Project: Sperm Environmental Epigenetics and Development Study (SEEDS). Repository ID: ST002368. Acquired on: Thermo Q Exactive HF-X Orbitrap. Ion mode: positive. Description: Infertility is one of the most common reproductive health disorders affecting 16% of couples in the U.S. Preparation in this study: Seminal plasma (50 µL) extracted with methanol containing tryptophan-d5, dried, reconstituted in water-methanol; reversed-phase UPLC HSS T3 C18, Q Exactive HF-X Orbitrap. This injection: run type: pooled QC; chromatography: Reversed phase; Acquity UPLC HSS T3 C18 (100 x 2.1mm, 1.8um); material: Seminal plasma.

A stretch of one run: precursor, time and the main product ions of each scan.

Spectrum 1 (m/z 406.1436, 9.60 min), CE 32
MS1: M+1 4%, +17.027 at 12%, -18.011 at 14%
# High (above 40% of base peak)
277.0513 388.1349
# Mid (10-40%)
55.9347 71.9295 72.9375 90.9479 165.9720 250.0725 263.0776 268.0367 278.0627 291.0690 294.0538 295.0644 306.0561 307.0639 308.0714 318.1302 321.1120 324.0653 333.0817 334.0999 336.1366 345.1133 362.1335 363.1255 370.1293
# Low (below 10%)
344.1122

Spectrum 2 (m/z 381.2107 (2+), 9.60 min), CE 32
# High (above 40% of base peak)
391.1788 409.1896
# Mid (10-40%)
299.2003 317.2107 373.1676 392.1846
# Low (below 10%)
79.0549 81.0701 93.0698 95.0861 105.0704 107.0853 109.1014 121.1009 131.0872 145.1018 157.1020 171.1176 263.1996 273.1805 275.2021 281.1916 289.2188 335.2266 354.1943 363.1877 389.1675 410.1928

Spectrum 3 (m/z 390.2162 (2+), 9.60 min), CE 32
# High (above 40% of base peak)
372.1899 373.1874 409.1903
# Mid (10-40%)
81.0693 97.5418 299.2017 302.1418 317.2115 347.1569 377.1924 392.1862 410.1887
# Low (below 10%)
95.0855 97.5541 97.8076 119.0849 121.1007 185.1324 223.0670 234.9999 303.1567

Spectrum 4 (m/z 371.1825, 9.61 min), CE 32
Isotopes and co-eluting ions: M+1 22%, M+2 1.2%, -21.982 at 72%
# High (above 40% of base peak)
371.1828
# Low (below 10%)
371.0695 371.3997

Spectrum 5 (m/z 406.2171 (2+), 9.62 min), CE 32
# High (above 40% of base peak)
406.2232
# Low (below 10%)
72.9371 101.5454 263.0747 268.0369 277.0524 278.0606 286.0537 291.0693 295.0625 306.0544 307.0642 308.0745 318.1296 319.1328 321.1117 324.0643 333.0811 336.1314 344.1065 345.1192 363.1268 370.1270 371.1437 388.1357 389.1460 789.4475 790.4402

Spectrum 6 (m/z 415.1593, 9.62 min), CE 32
# High (above 40% of base peak)
397.2004
# Mid (10-40%)
299.1255 379.1802
# Low (below 10%)
173.0551 361.1287 375.2202

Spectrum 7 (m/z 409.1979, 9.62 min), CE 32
# High (above 40% of base peak)
391.1791
# Mid (10-40%)
329.1388 347.1525 355.1591 373.1687
# Low (below 10%)
223.0642 225.0795 241.0756 243.0902 249.0800 267.0918 303.1610 321.1679 391.2972

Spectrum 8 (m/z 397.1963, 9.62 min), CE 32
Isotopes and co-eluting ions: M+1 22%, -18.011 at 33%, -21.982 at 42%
# High (above 40% of base peak)
379.1939 397.1976
# Mid (10-40%)
361.1884 377.1871
# Low (below 10%)
145.0995 319.1266 337.1709 359.1801

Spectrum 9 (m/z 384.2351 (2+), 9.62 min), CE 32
# High (above 40% of base peak)
89.0597 133.0860
# Mid (10-40%)
73.0287 80.0547 87.0443 102.0669 124.0811 177.1126
# Low (below 10%)
58.0417 59.4232 146.0930 148.8423 155.1001 173.2469 221.1398

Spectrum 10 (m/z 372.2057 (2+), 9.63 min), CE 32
# High (above 40% of base peak)
93.0382 93.0530 302.1428 302.7628 391.1774

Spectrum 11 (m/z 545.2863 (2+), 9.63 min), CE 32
# High (above 40% of base peak)
545.2862
# Mid (10-40%)
1067.5833
# Low (below 10%)
89.0596 118.6122 133.0863 136.3090 1068.5835

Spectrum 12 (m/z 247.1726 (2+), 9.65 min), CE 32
# High (above 40% of base peak)
83.0853 114.1028 188.1234 197.1282
# Mid (10-40%)
55.0544 84.9592 174.1259 183.9137 184.9126 187.1476 188.6249 197.6309 200.9450 214.9602 218.9549 219.0263 229.1618 232.9276 233.0442 247.1713 290.2109 349.2569
# Low (below 10%)
139.0865 158.9291 201.0141 214.9174 238.1685 250.9384

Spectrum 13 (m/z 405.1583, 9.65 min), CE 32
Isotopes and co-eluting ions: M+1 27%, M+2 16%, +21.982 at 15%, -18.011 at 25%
# High (above 40% of base peak)
317.1043 335.1159 373.1972 387.1450
# Mid (10-40%)
221.0468 239.0566 265.0717 369.1283
# Low (below 10%)
56.9649 72.9369 165.0215 183.0324 185.0110 191.0364 199.0272 223.0643 241.0701 247.0670 261.0765 283.0829 299.0823 303.1544 309.0593 333.0923 343.1063 349.1235 351.1089 361.1084

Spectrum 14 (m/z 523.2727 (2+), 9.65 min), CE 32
# High (above 40% of base peak)
523.2725
# Mid (10-40%)
89.0599 1023.5601
# Low (below 10%)
73.0282 87.0442 95.0492 111.0443 113.7213 130.8079 130.8267 133.0858 137.0600 151.0972 155.0702 175.0972 177.1127 195.1212 199.0966 239.1464 243.1216 287.1434 407.1689 465.1196 1024.5598

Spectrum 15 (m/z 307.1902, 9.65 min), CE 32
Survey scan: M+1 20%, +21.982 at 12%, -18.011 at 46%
# High (above 40% of base peak)
195.0650 271.1701 289.1800 307.1928
# Mid (10-40%)
67.0545 69.0699 81.0333 81.0701 93.0697 95.0855 105.0698 107.0493 117.0706 121.0635 131.0856 133.0656 145.0647 145.1010 149.0600 151.1124 173.0970 177.0542 203.1425 205.1599 229.1596 243.1756 247.1688 261.1842

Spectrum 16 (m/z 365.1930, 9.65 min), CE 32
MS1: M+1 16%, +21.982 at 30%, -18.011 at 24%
# High (above 40% of base peak)
365.1937
# Low (below 10%)
84.0805 95.9466 176.1495 202.8731 218.8690 219.0851 220.8828 315.0690 333.0804 336.9304 347.1777 351.0928

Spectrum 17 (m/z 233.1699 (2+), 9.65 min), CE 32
# High (above 40% of base peak)
173.0484 201.0457 219.0214
# Mid (10-40%)
84.9600 155.0381 189.0164 191.0587 205.0114
# Low (below 10%)
83.0850 99.0804 100.9909 119.0866 127.0074 145.1015 156.9919 169.0997 171.0075 174.1216 175.0020 183.0334 187.0020 187.1100 187.1450 202.0453 215.1054 220.9960 302.7961

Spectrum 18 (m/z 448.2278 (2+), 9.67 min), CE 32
# High (above 40% of base peak)
448.2270
# Low (below 10%)
112.0467 112.0663 873.4719 874.4792

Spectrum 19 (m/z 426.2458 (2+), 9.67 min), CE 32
# High (above 40% of base peak)
89.0598 133.0864
# Mid (10-40%)
69.0335 87.0441 99.0446 111.0447 122.0659 155.0705 177.1127 408.1476
# Low (below 10%)
61.9934 83.0493 125.0613 129.0564 144.0793 166.0927 216.1641 219.1250 302.8011 390.1210 419.8971

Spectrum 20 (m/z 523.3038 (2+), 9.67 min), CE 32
# High (above 40% of base peak)
89.0597 133.0859 1023.5505
# Mid (10-40%)
87.0440 111.0444 155.0710 177.1124 1024.5568
# Low (below 10%)
73.0284 81.0336 94.1283 95.0492 99.0444 110.2969 113.0590 130.8073 137.0602 151.0968 156.0340 173.1640 195.1243 199.0973 239.1488 243.1231 287.1529 331.1751 351.4500 456.2110

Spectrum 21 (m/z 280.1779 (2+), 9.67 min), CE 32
# High (above 40% of base peak)
84.0808 280.1785
# Mid (10-40%)
299.0620 431.2579
# Low (below 10%)
81.0698 84.9596 85.0644 143.8819 145.9993 161.8917 188.6124 190.1597 235.8901 239.6560 248.9073 262.1724 265.9378 266.0752 316.2295 395.2383

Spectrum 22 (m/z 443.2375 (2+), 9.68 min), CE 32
# High (above 40% of base peak)
86.0964
# Mid (10-40%)
84.0446 101.0710 132.1022 197.1288 298.1407 411.1285 425.1448
# Low (below 10%)
89.0595 129.0668 135.0820 141.0664 169.1346 210.0883 240.1014 241.1192 245.1868 248.1149 254.1463 257.1234 265.6364 303.6277 307.1554 341.1841 355.1849 375.1174 393.1221 597.2816

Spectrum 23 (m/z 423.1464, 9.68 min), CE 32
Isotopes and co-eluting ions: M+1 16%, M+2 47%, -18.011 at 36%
# High (above 40% of base peak)
387.1278 405.1459
# Mid (10-40%)
335.1473 369.1181
# Low (below 10%)
118.9423 185.0108 267.0939 353.1633 361.1136 391.1903

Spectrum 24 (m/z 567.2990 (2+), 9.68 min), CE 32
# High (above 40% of base peak)
567.2990
# Mid (10-40%)
1111.6102
# Low (below 10%)
141.8115 141.8384 1112.5952

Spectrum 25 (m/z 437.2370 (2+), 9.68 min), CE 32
# High (above 40% of base peak)
69.0337 89.0596 133.0855 405.1492 609.3015 653.3313 697.3667
# Mid (10-40%)
87.0440 99.0440 111.0438 335.1056 347.1710 387.1424 391.1868 423.1626 427.8150 435.2157 565.2724 582.9124 654.3409 698.3698 741.3824
# Low (below 10%)
96.7295 149.5654 244.6673 393.2077

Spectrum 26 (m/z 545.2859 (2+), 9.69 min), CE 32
# High (above 40% of base peak)
545.2855
# Mid (10-40%)
1067.5813
# Low (below 10%)
89.0597 118.6109 133.0863 136.3082 1068.5908

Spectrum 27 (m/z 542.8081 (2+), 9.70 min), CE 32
# High (above 40% of base peak)
89.0598 133.0861 426.2267 847.4629 891.4806 935.5101
# Mid (10-40%)
87.0438 99.0441 108.0805 111.0438 189.0426 217.1049 233.0686 261.1303 277.0972 305.1575 349.1844 393.2102 437.2370 481.2666 498.2623 520.2638 521.2651 609.3042 803.4137 848.4495 892.4838 936.4921

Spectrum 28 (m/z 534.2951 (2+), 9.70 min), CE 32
# High (above 40% of base peak)
89.0597 133.0862 847.4649 891.4816 935.4968
# Mid (10-40%)
87.0436 111.0439 173.0780 217.1032 261.1292 305.1555 349.1833 393.2069 437.2314 481.2618 609.3060 653.3358 697.3582 741.3841 803.4144 936.5093
# Low (below 10%)
177.1127 199.0925 213.1571 243.1248 521.2494 847.7620 892.4574

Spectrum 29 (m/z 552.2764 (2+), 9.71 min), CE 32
# High (above 40% of base peak)
490.3138 523.2773 1023.5563 1081.5736 1082.5474
# Mid (10-40%)
86.0961 89.0594 92.6441 178.5428 198.4415 243.2017 352.2469 362.2322 448.3030 462.3208 508.3267 523.7695 534.3043 1024.5548

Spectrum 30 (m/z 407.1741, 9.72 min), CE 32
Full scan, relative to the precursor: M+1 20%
# High (above 40% of base peak)
407.1745
# Mid (10-40%)
371.1519 389.1630
# Low (below 10%)
56.9651 165.0231 181.0177 183.0336 193.0178 199.0275 211.0270 219.0691 221.0471 223.0644 239.0564 245.0845 261.0800 263.0969 265.0716 267.0907 283.0835 301.1554 319.1634 327.1272 337.1256 345.1297 353.1407 363.1310 375.2186

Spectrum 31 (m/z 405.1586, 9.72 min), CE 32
# High (above 40% of base peak)
317.1084 335.1164 373.1978 387.1352
# Mid (10-40%)
74.0599 277.0514 303.1556 343.0957 361.1089 369.1231
# Low (below 10%)
55.9343 84.0433 86.0953 140.0694 165.0202 168.0645 183.0318 203.1010 221.0453 239.0546 261.0683 265.0692 278.0526 279.0690 283.0806 313.0880 315.0986 331.0930

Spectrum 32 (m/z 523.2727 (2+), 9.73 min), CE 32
# High (above 40% of base peak)
523.2726
# Mid (10-40%)
89.0597 1023.5599
# Low (below 10%)
73.0287 87.0445 95.0488 99.0437 111.0443 113.7210 130.8066 130.8268 133.0861 137.0598 151.0990 155.0701 177.1125 199.0961 239.1477 243.1253 287.1474 407.1744 459.0600 1024.5564

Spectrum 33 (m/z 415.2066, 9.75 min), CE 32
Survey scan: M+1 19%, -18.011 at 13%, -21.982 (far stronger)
# High (above 40% of base peak)
415.2068
# Low (below 10%)
353.1729 371.1831 379.1944 397.1984

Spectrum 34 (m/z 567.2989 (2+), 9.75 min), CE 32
# High (above 40% of base peak)
567.2988
# Mid (10-40%)
1111.6116
# Low (below 10%)
89.0596 123.5035 133.0867 141.8130 347.1578 391.1768 1111.0873 1112.6022

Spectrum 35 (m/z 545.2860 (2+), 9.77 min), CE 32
# High (above 40% of base peak)
545.2866
# Mid (10-40%)
1067.5828
# Low (below 10%)
87.0439 89.0599 95.0488 111.0436 133.0857 136.3097 136.3341 155.0709 177.1126 391.1798 431.1743 1068.5841

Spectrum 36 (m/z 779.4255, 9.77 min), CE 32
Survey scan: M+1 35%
# High (above 40% of base peak)
347.1528 391.1790 409.1897
# Mid (10-40%)
329.1422 355.1582 373.1687 427.2001 779.4255
# Low (below 10%)
311.1311 337.1447 761.4180

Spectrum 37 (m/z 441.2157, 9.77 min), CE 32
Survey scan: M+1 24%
# High (above 40% of base peak)
391.1790 409.1897
# Mid (10-40%)
329.1419 347.1530 355.1585 373.1680 427.2002
# Low (below 10%)
311.1318 337.1475

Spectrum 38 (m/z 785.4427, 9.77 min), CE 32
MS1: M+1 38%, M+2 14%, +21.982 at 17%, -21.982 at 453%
# High (above 40% of base peak)
415.2067

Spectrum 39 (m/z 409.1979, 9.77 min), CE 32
# High (above 40% of base peak)
347.1529 391.1793
# Mid (10-40%)
329.1423 355.1583 373.1685
# Low (below 10%)
165.0218 167.0382 209.0454 229.0906 285.1147 311.1322 337.1482

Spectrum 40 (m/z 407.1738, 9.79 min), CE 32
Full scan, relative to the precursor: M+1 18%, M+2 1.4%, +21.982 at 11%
# High (above 40% of base peak)
389.1589 407.1721
# Mid (10-40%)
371.1454
# Low (below 10%)
56.9652 165.0228 181.0188 183.0336 193.0174 197.0491 199.0286 221.0481 223.0642 239.0560 245.0833 247.0630 263.1005 265.0732 301.1543 313.1089 315.0912 319.1300 327.1074 331.1201 337.1339 345.1151 353.1287 363.1232 375.2029

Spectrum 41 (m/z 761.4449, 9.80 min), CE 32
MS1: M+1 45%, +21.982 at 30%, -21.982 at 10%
# High (above 40% of base peak)
391.2084 393.2251
# Low (below 10%)
86.0963 110.0713 202.7882 375.2056 392.2086

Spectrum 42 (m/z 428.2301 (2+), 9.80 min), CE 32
# High (above 40% of base peak)
428.2305
# Low (below 10%)
107.0486 107.0663 366.1277 396.1410 410.1454 833.4720 834.4788

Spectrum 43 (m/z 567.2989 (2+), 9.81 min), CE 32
# High (above 40% of base peak)
567.2990
# Mid (10-40%)
1111.6110
# Low (below 10%)
89.0594 133.0857 141.8113 141.9369 1112.5973

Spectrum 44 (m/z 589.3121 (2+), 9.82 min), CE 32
# High (above 40% of base peak)
589.3120
# Mid (10-40%)
1155.6412
# Low (below 10%)
128.3949 147.3136 1156.6111

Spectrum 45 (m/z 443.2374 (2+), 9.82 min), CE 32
# High (above 40% of base peak)
84.0443 86.0964
# Mid (10-40%)
101.0707 132.1033 149.3156 190.3467 240.0973 248.7783 393.1151 411.1344 425.1440 729.4764

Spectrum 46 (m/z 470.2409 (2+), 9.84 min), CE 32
# High (above 40% of base peak)
470.2414
# Low (below 10%)
117.5497 117.5707 917.4951 918.4953

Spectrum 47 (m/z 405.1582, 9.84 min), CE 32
# High (above 40% of base peak)
335.1087 373.1978 387.1408
# Mid (10-40%)
277.0756 303.1562 317.0952 353.1089 369.1299
# Low (below 10%)
72.9376 223.0649 239.0604 259.0621 261.0817 265.0757 361.1158 391.1835

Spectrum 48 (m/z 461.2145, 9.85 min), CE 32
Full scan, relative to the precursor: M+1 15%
# High (above 40% of base peak)
373.1983 461.2121
# Mid (10-40%)
407.1514 415.2114 443.2034
# Low (below 10%)
302.8222 355.1852 389.1425 399.2154 425.1834

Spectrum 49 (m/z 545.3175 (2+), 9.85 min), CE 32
# High (above 40% of base peak)
89.0598 133.0861 201.1232 1067.5822
# Mid (10-40%)
86.0967 87.0442 111.0442 137.0594 156.1018 177.1126 536.2519 694.3656 694.8623 1068.5801
# Low (below 10%)
88.0390 95.0487 99.0443 110.0714 113.0596 136.3096 155.0705 195.1234 199.0966 202.1270 239.1499 243.1248 539.2720 703.8666

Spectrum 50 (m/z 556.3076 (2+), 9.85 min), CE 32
# High (above 40% of base peak)
89.0597 133.0862 935.4991 979.5378
# Mid (10-40%)
87.0438 111.0439 173.0779 184.0741 217.1042 261.1308 305.1553 349.1838 393.2084 437.2383 477.2168 481.2600 609.3126 697.3650 741.3849 785.4134 847.4426 891.4661 892.4735 936.5048 980.5465 1023.5283
# Low (below 10%)
199.0985 375.2115

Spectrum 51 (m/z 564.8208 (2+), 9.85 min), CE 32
# High (above 40% of base peak)
89.0597 133.0859
# Mid (10-40%)
87.0437 99.0443 173.0789 177.1133 189.0438 201.1201 207.0544 217.1042 233.0699 261.1297 277.0968 305.1577 349.1872 393.2093 437.2357 478.2244 520.2708 542.2751 542.7834 847.4435 891.4671 935.5061 979.5388
# Low (below 10%)
163.0264 481.2575 936.5109
